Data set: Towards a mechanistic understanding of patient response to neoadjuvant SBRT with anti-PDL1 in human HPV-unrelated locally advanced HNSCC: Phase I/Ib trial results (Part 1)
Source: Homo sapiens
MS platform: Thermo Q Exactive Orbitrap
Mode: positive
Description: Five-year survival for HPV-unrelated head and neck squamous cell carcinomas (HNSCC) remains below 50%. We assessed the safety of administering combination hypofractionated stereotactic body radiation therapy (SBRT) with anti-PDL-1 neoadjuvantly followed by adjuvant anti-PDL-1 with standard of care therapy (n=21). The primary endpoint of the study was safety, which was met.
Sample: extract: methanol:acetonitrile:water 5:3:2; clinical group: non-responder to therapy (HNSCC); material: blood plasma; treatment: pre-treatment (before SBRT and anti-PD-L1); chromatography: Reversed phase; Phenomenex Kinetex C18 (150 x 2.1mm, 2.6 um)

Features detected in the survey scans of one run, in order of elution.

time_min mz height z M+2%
3.73 138.906 1.5e4 - -
3.73 282.279 1.3e4 - -
3.77 82.946 6.7e4 - -
3.77 226.951 1.8e5 - -
3.77 80.949 1.8e5 - -
3.77 158.964 1.3e5 - -
3.77 216.923 9.5e4 - -
3.77 850.552 2.9e4 - -
3.77 148.935 1.5e4 - -
3.78 89.069 3.1e5 - -
3.78 804.550 1.2e5 1 -
3.78 132.003 6.7e4 - -
3.78 247.166 4.6e4 - -
3.78 242.925 4.5e4 - -
3.78 96.922 3.2e4 - -
3.78 828.551 3.0e4 - -
3.78 135.003 2.6e4 - -
3.79 88.113 2.1e5 - -
3.79 130.159 2.0e5 - -
3.79 102.533 1.9e5 - -
3.79 192.062 1.5e5 - -
3.79 86.097 1.4e5 - -
3.79 146.117 1.3e5 - -
3.79 113.518 9.1e4 - -
3.79 105.954 8.8e4 - -
3.79 122.097 8.2e4 - -
3.79 150.128 7.8e4 - -
3.79 173.067 7.6e4 - -
3.79 74.531 7.1e4 - -
3.79 100.113 6.9e4 - -
3.79 108.081 6.3e4 - -
3.79 171.006 6.2e4 - -
3.79 770.566 5.9e4 - -
3.79 156.042 5.5e4 - -
3.79 109.042 5.3e4 - -
3.79 118.123 5.2e4 - -
3.79 796.524 5.2e4 - -
3.79 796.581 5.0e4 - -
3.79 136.112 4.6e4 - -
3.79 194.154 4.3e4 - -
3.79 153.139 4.0e4 - -
3.79 116.107 2.5e4 - -
3.79 830.565 2.5e4 - -
3.79 824.555 2.3e4 - -
3.79 224.988 2.8e5 - -
3.79 399.769 2.7e5 2 -
3.79 354.931 2.5e5 1 -
3.79 412.777 2.1e5 2 -
3.79 124.544 1.9e5 - -
3.79 221.994 1.5e5 - -
3.79 82.023 1.4e5 - -
3.79 123.046 1.4e5 - -
3.79 185.023 1.2e5 - -
3.79 207.501 9.4e4 - -
3.79 103.032 9.3e4 - -
3.79 115.059 8.8e4 - -
3.79 181.503 7.4e4 - -
3.79 169.046 6.5e4 - -
3.79 143.060 6.1e4 - -
3.79 420.282 5.8e4 - -
3.79 217.104 5.5e4 - -
3.79 411.285 5.4e4 - -
3.79 272.973 5.3e4 - -
3.79 212.201 5.2e4 - -
3.79 113.036 5.0e4 - -
3.79 325.951 4.6e4 - -
3.79 798.539 3.8e4 - -
3.80 147.076 3.0e5 - -
3.80 111.541 1.9e5 - -
3.80 182.962 1.6e5 - -
3.80 115.557 1.3e5 - -
3.80 202.509 9.4e4 - -
3.80 225.986 8.5e4 - -
3.80 326.937 4.1e4 - -
3.80 130.533 3.0e5 - -
3.80 237.020 2.8e5 - -
3.80 410.761 2.4e5 2 -
3.80 271.658 1.9e5 2 -
3.80 756.552 1.8e5 1 -
3.80 391.777 1.4e5 - -
3.80 203.066 1.4e5 - -
3.80 191.014 1.4e5 - -
3.80 543.325 1.3e5 - -
3.80 813.681 1.2e5 - -
3.80 125.038 1.2e5 - -
3.80 133.993 1.2e5 - -
3.80 131.021 1.2e5 - -
3.80 411.769 9.1e4 - -
3.80 107.026 8.9e4 - -
3.81 732.553 1.9e5 1 -
3.81 729.589 1.5e5 1 -
3.81 811.667 1.2e5 1 -
3.81 834.598 1.0e5 - -
3.81 759.634 8.2e4 - -
3.81 690.562 8.1e4 - -
3.81 494.323 7.9e4 - -
3.81 744.552 7.4e4 - -
3.81 352.792 6.5e4 - -
3.81 240.232 5.6e4 - -
3.81 209.013 5.2e4 - -
